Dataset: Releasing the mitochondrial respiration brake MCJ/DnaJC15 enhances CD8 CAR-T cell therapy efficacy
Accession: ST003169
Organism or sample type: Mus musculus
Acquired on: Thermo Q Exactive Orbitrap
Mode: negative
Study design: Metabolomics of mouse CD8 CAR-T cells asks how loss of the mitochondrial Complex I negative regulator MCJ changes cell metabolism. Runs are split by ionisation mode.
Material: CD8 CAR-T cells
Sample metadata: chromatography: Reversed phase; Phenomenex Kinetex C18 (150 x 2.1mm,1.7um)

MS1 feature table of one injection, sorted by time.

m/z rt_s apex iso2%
167.071 186 5.7e4 -
431.320 186 5.3e4 -
207.106 186 1.0e5 -
389.281 186 4.8e4 -
142.020 187 5.2e4 -
99.926 187 2.3e5 -
303.233 187 1.6e5 -
136.893 187 8.1e4 -
367.246 187 4.9e4 -
97.328 188 1.2e5 -
369.269 188 1.1e5 -
366.217 188 9.1e4 -
267.144 188 5.8e4 -
187.134 188 5.0e4 -
91.317 188 5.0e4 -
79.957 188 6.0e4 -
488.271 189 5.6e4 -
651.476 189 5.3e4 -
116.935 189 5.2e4 -
134.897 189 8.6e4 -
141.019 189 5.1e4 -
199.061 189 4.8e4 -
126.965 189 5.0e5 -
629.368 189 6.0e4 -
677.492 189 5.0e4 -
571.498 190 4.8e4 -
83.025 190 2.5e5 -
312.299 190 5.2e4 -
100.004 190 5.1e4 -
446.242 190 5.0e4 -
116.926 190 3.3e5 -
523.377 190 5.0e4 -
367.246 190 5.0e4 -
78.919 190 3.9e5 -
255.223 190 2.2e5 -
664.508 190 5.7e4 -
180.034 191 2.7e5 -
338.240 191 8.2e4 -
279.164 191 7.1e4 -
134.035 191 5.5e4 -
